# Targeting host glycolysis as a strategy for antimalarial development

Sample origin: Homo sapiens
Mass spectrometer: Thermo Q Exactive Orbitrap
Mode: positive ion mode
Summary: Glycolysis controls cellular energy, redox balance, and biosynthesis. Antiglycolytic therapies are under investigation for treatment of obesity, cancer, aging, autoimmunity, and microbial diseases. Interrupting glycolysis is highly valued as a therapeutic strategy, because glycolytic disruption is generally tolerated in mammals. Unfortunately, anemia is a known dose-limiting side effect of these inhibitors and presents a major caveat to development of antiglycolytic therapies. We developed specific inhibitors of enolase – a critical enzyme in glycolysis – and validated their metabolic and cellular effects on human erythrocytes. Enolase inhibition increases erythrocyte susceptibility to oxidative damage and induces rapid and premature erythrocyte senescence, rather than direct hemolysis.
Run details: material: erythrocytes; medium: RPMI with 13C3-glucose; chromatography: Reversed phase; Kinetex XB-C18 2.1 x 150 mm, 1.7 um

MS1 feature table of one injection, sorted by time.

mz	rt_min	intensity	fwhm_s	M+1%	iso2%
301.888	1.91	1.3e5	8	-	-
149.961	1.91	1.3e5	8	-	-
177.956	1.91	1.3e5	9	-	-
88.005	1.91	1.2e5	4	-	-
219.949	1.91	1.2e5	7	-	-
273.893	1.91	1.2e5	7	-	-
270.887	1.91	1.2e5	4	-	-
299.889	1.91	1.1e5	6	-	-
227.983	1.91	1.1e5	17	-	-
260.976	1.91	1.1e5	8	-	-
145.930	1.91	1.1e5	10	-	-
164.042	1.91	9.9e4	11	-	-
377.263	1.91	9.7e4	7	-	-
153.937	1.91	9.0e4	5	-	-
118.968	1.92	3.6e5	13	-	-
89.941	1.92	2.6e5	13	-	-
159.962	1.92	1.8e5	52	-	-
294.884	1.92	1.4e5	7	-	-
181.988	1.92	1.2e5	13	-	-
232.981	1.92	1.2e5	41	-	-
178.950	1.93	5.5e4	6	-	-
117.006	1.94	3.0e5	13	-	-
186.928	1.94	1.7e5	10	-	-
253.991	1.94	1.6e5	7	-	-
117.935	1.95	2.4e5	40	-	-
122.060	1.95	2.2e5	5	-	-
241.884	1.95	1.7e5	10	-	-
142.962	1.96	1.1e5	5	-	-
251.070	1.97	1.8e5	20	-	-
148.060	1.97	1.1e5	6	-	-
150.063	1.98	8.0e4	3	-	-
211.941	1.98	7.5e4	5	-	-
79.105	2.00	8.7e4	11	-	-
101.097	2.00	7.6e4	6	-	-
120.528	2.01	2.1e5	17	-	-
79.035	2.01	1.5e5	6	-	-
332.562	2.01	1.3e5	15	-	-
119.082	2.01	1.1e5	5	-	-
96.962	2.01	1.0e5	11	-	-
303.059	2.01	8.8e4	3	-	-
